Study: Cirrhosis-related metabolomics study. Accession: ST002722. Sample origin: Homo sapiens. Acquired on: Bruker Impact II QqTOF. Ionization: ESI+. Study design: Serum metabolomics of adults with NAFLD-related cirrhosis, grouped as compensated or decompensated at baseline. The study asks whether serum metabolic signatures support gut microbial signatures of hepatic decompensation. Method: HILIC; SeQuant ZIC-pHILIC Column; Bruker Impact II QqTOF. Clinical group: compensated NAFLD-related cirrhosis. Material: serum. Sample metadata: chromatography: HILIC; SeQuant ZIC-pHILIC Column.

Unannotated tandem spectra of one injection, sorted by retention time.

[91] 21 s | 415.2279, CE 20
119.090:100

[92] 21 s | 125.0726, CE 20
84.047:100

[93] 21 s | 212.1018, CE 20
212.100:100

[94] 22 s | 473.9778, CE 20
464.968:100

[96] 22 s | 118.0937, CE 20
72.083:100

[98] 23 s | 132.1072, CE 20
86.099:100 89.075:33

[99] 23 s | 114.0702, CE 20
114.069:100 70.069:71

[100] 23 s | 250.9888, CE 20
223.982:100 241.993:92 196.971:82 250.992:36

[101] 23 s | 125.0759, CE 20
125.076:100

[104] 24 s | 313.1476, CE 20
91.057:100 311.206:36 149.029:24

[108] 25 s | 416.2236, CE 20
119.090:100

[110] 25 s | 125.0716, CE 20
125.075:100

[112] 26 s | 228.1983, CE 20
95.089:100

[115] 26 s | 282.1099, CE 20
282.106:100 73.031:62

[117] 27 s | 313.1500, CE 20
91.057:100 149.029:31 311.207:27

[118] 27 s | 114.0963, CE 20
70.068:100

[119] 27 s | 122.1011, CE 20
122.101:100

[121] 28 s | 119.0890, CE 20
72.084:100

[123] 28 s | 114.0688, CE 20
70.069:100 114.072:98

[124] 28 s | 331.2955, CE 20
91.057:100 149.027:57

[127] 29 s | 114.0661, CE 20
70.068:100 114.070:78

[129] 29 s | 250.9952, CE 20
223.982:100 241.994:80 250.994:57 196.971:47

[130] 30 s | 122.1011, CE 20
122.101:100

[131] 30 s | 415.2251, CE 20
119.090:100

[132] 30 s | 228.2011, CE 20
95.089:100 81.073:84 67.056:69

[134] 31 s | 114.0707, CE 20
70.068:100 114.071:96

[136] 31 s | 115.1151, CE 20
72.084:100 70.068:71

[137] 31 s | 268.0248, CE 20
250.993:100 223.982:61 241.993:52 251.991:31 98.988:11

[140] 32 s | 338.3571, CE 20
83.089:100

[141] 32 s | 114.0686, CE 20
114.070:100 70.068:89
